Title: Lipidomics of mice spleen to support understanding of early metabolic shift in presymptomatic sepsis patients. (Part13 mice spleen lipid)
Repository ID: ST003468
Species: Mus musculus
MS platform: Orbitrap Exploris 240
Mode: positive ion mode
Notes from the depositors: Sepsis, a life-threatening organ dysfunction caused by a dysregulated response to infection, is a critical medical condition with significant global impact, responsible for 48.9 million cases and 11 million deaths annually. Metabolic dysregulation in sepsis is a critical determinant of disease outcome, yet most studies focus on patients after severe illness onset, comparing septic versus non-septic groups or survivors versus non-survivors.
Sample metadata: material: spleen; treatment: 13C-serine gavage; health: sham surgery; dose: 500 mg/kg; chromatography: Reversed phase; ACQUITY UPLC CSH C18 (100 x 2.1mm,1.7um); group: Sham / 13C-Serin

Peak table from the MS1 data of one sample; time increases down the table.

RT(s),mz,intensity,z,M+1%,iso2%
231,500.338,2.8e5,-,-,-
231,554.176,2.1e5,-,-,-
231,482.405,1.9e5,-,-,-
231,354.409,1.5e6,1,33,4
231,419.350,1.9e5,1,30,-
233,709.145,2.1e5,1,56,49
233,669.155,2.3e5,1,69,59
235,675.677,2.1e6,1,48,13
235,360.324,6.6e5,1,25,-
235,860.544,3.9e5,1,54,12
235,422.294,1.7e5,-,-,-
235,376.298,1.6e5,-,-,-
236,560.423,3.5e5,1,38,-
236,487.334,1.7e5,1,39,-
237,720.539,1.8e5,-,-,-
237,744.225,1.7e5,1,75,-
241,593.158,3.4e5,-,-,-
241,594.158,2.3e5,1,50,-
241,236.168,1.9e5,-,-,-
242,586.438,1.2e6,1,44,11
242,669.155,1.1e6,1,67,47
242,513.349,8.2e5,1,34,-
242,822.147,7.6e5,1,73,63
242,371.240,3.3e5,1,21,-
242,214.918,2.2e5,-,-,-
243,732.222,1.1e6,1,70,53
243,760.255,9.0e5,-,-,-
243,706.193,7.6e5,1,46,16
243,761.255,7.2e5,1,70,37
243,746.238,6.0e5,1,61,54
243,709.147,5.9e5,1,64,43
243,558.405,2.5e5,-,-,-
243,572.421,2.5e5,1,41,-
243,725.121,2.4e5,1,68,49
243,836.544,9.1e5,1,52,15
243,488.301,3.3e5,-,-,-
243,415.212,2.4e5,-,-,-
243,304.300,1.9e5,1,26,-
243,819.517,1.8e5,1,47,-
245,538.181,9.2e5,1,54,35
245,398.399,4.7e5,1,30,-
245,429.089,1.8e5,1,42,22
245,470.420,9.0e5,1,31,-
245,852.230,5.3e5,-,-,-
245,853.231,4.7e5,1,84,39
245,492.403,4.6e5,1,28,-
245,543.510,3.8e5,1,38,-
245,460.363,2.0e5,1,36,-
247,730.245,1.3e6,1,67,47
247,505.087,6.0e5,1,45,36
247,471.300,2.1e5,-,-,-
247,489.055,2.0e5,-,-,-
247,687.185,1.8e5,1,42,-
247,595.137,1.5e6,1,58,42
247,338.342,1.1e6,1,23,-
247,312.326,6.1e5,1,25,-
247,706.212,5.3e5,1,34,-
247,707.169,3.6e5,1,67,53
247,723.143,3.5e5,1,65,52
247,577.126,3.3e5,1,51,37
247,297.279,2.2e5,-,-,-
248,685.186,3.0e5,-,-,-
248,686.186,2.4e5,-,-,-
248,746.261,1.7e5,-,-,-
249,372.101,3.5e5,-,-,-
249,657.228,2.0e5,-,-,-
249,209.102,1.7e5,-,-,-
249,638.271,7.9e5,1,49,40
249,503.107,6.9e5,1,47,31
249,599.149,3.4e5,-,-,-
249,601.180,2.3e5,1,49,-
249,600.146,2.3e5,-,-,-
249,610.239,1.8e5,-,-,-
249,440.358,1.8e5,-,-,-
249,760.463,1.7e5,-,-,-
250,202.078,1.5e6,1,13,-
250,299.062,5.5e5,1,19,17
250,598.149,5.4e5,-,-,-
250,617.152,4.2e5,1,48,32
250,593.158,3.9e5,-,-,-
250,203.086,2.6e5,-,-,-
250,623.235,2.3e5,-,-,-
250,528.410,2.1e5,-,-,-
250,476.307,2.1e5,-,-,-
250,536.165,2.0e5,-,-,-
250,759.903,1.7e5,-,-,-
250,672.241,1.7e5,-,-,-
250,470.369,1.6e5,-,-,-
251,1006.767,1.0e6,1,61,24
251,336.260,4.0e5,3,78,-
251,778.916,2.2e5,-,-,-
251,822.147,6.4e5,1,71,66
251,656.226,2.6e5,-,-,-
251,955.570,2.1e5,1,54,-
252,642.211,8.9e5,1,58,47
253,431.309,2.4e5,1,32,-
253,538.447,1.8e5,1,50,-
255,852.230,2.7e5,1,84,76
256,731.246,3.4e5,1,72,-
256,758.276,3.0e5,1,62,46
256,685.186,2.2e5,1,66,54
257,812.544,1.2e6,1,48,14
257,795.517,3.1e5,1,49,13
257,817.499,1.9e5,1,54,-
257,223.064,1.8e5,-,-,-
258,538.181,7.2e5,1,49,34
258,429.089,2.0e5,-,-,-
259,598.148,2.6e5,1,49,37
259,809.223,2.0e5,1,73,36
261,856.512,3.7e5,1,46,-
261,817.610,1.7e5,-,-,-
261,670.468,2.0e6,1,44,12
261,712.515,3.6e5,1,72,-
261,653.441,2.7e5,1,45,-
262,822.147,8.5e5,1,74,71
262,698.499,6.7e5,1,47,13
262,714.250,3.0e5,1,65,59
262,838.559,2.7e5,1,65,-
263,850.179,2.4e5,1,81,82
263,574.438,1.7e5,-,-,-
263,727.143,4.8e5,1,73,49
263,818.241,3.4e5,1,77,60
264,783.110,9.1e5,1,67,64
264,804.227,8.3e5,1,71,58
264,667.176,5.5e5,1,64,49
264,808.223,2.8e5,-,-,-
264,852.230,2.6e5,-,-,-
264,854.228,1.6e5,-,-,-
264,503.887,9.5e5,2,64,-
264,1006.769,3.8e5,1,58,23
264,788.196,1.9e5,-,-,-
264,767.135,1.9e5,1,56,55
265,771.517,5.8e5,1,48,17
265,780.191,4.7e5,1,59,57
265,496.472,4.3e5,1,47,-
265,337.274,3.2e5,1,32,-
265,836.254,2.4e5,1,69,59
265,793.498,2.4e5,1,53,-
265,758.276,2.2e5,1,57,42
266,788.543,1.7e6,1,56,14
266,753.507,1.8e5,1,50,-
267,665.139,2.9e5,1,41,19
268,445.120,1.6e6,1,42,25
268,580.228,7.7e5,1,50,36
268,355.070,5.4e5,1,28,14
268,972.164,3.5e5,1,94,95
268,239.095,2.7e5,-,-,-
268,221.084,2.6e5,-,-,-
268,535.170,2.6e5,1,54,37
268,573.126,2.1e5,1,41,39
268,711.345,1.7e5,1,34,-
269,422.399,2.0e6,1,29,5
270,842.578,4.3e5,-,-,-
270,827.566,2.6e5,-,-,-
270,836.958,1.8e5,-,-,-
270,843.603,1.2e6,1,61,18
270,857.615,9.1e5,1,69,18
270,828.566,3.1e5,-,-,-
270,806.507,2.3e5,1,71,-
270,219.174,1.9e5,-,-,-
270,815.568,1.8e5,1,55,-
271,228.105,1.7e5,-,-,-
272,501.390,1.6e5,-,-,-
273,823.604,9.2e5,1,62,18
273,412.306,4.7e5,2,43,-
273,512.416,1.8e5,1,36,-
273,798.597,1.7e5,-,-,-
274,640.195,1.4e6,-,-,-
274,641.196,9.4e5,1,58,30
274,299.062,4.6e5,1,15,18
274,654.210,3.1e5,1,64,37
274,203.086,2.0e5,-,-,-
274,787.597,1.9e5,1,46,-
274,736.544,1.7e5,1,52,-
274,633.092,1.6e5,-,-,-
274,438.379,1.9e5,-,-,-
276,630.407,2.2e5,-,-,-
276,658.439,1.1e6,1,48,13
276,585.349,4.6e5,1,42,-
277,832.511,3.4e5,1,55,15
277,490.232,1.7e5,1,36,22
278,806.243,2.1e5,1,81,65
278,743.174,1.9e5,-,-,-
283,554.195,2.0e6,-,-,-
285,817.260,1.5e6,-,-,-
285,227.450,1.4e6,-,-,-
286,791.248,2.1e6,1,46,-
286,225.043,1.8e6,-,-,-
286,503.108,1.3e6,-,-,-
286,223.064,1.2e6,-,-,-
286,372.101,2.1e6,-,-,-
286,429.089,1.8e6,-,-,-
286,519.139,1.4e6,-,-,-
286,285.010,9.0e5,-,-,-
288,712.515,1.3e6,1,71,-
289,653.442,1.9e6,1,35,-
290,613.165,2.8e5,-,-,-
291,912.197,2.5e5,-,-,-
291,913.198,2.4e5,-,-,-
291,573.126,1.8e5,-,-,-
